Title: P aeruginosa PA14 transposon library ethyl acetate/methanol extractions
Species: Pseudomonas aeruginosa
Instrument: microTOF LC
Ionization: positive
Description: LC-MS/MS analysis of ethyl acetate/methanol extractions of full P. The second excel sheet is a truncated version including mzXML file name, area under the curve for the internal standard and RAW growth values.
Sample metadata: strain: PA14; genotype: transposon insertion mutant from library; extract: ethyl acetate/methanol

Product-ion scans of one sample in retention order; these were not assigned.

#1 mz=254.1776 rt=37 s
m/z                Relative intensity
70.066             5
116.075            7
120.085            5
125.077            8
126.074            5
153.069            8
154.077            4
167.121            20
168.136            4
194.135            10
195.116            100
196.120            14
197.113            4
220.109            8

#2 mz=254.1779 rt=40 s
m/z                Relative intensity
82.071             3
97.078             3
110.078            3
112.093            4
125.076            13
150.062            4
167.118            24
168.122            3
194.131            5
195.116            100
196.116            15
197.137            3
238.158            3
251.157            4

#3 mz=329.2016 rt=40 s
m/z                Relative intensity
87.094             8
88.037             7
93.076             6
120.084            100
127.092            6
136.069            9
166.088            21
169.131            6
214.128            7
225.131            6
230.116            11
231.100            6
277.183            8
283.061            6

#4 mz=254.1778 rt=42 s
m/z                Relative intensity
70.068             3
98.061             7
122.098            5
125.074            14
140.083            2
154.072            11
163.083            2
166.136            2
167.120            22
168.119            4
194.127            6
195.114            100
196.123            11

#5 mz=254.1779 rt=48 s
m/z                Relative intensity
70.068             6
98.058             6
99.067             3
112.086            2
125.073            18
126.071            3
127.077            3
154.084            3
162.976            3
167.118            26
194.132            3
195.115            100
196.117            10
197.122            2

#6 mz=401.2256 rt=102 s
m/z                Relative intensity
70.067             14
127.085            9
155.085            13
159.081            12
169.147            11
170.041            9
183.116            21
188.074            15
205.086            27
211.107            9
230.122            9
302.136            100
303.140            17
401.221            9

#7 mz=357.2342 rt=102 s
m/z                Relative intensity
70.068             9
84.049             10
130.060            13
147.077            46
148.084            11
165.009            7
183.150            8
185.165            12
195.069            7
227.101            20
229.153            8
244.130            100
245.144            17
285.069            8

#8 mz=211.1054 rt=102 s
m/z                Relative intensity
110.072            18
117.066            8
118.068            6
138.128            10
154.078            12
168.070            100
169.075            16
181.079            16
182.082            7
183.096            61
192.067            9
196.064            40
197.068            8
198.072            7

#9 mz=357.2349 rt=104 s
m/z                Relative intensity
70.067             21
84.046             7
86.099             8
130.053            21
147.080            54
148.081            7
161.094            5
163.090            4
183.145            4
227.105            26
229.156            4
244.131            100
245.136            11
260.094            4

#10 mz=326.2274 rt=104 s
m/z                Relative intensity
70.068             12
71.064             4
85.013             5
86.104             4
98.060             6
116.072            11
143.086            5
156.038            5
183.150            6
190.028            7
191.034            6
211.137            8
213.127            100
214.125            23

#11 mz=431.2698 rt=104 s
m/z                Relative intensity
70.064             10
127.085            6
146.062            29
170.066            9
181.103            8
187.147            11
188.072            90
189.073            8
199.110            9
205.099            17
217.121            100
218.119            10
244.133            7
318.174            6

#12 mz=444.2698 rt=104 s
m/z                Relative intensity
70.061             11
86.098             13
140.074            34
184.111            48
185.096            18
185.168            11
188.077            17
205.103            11
213.085            16
215.143            100
216.143            17
230.116            70
244.132            32
264.135            11
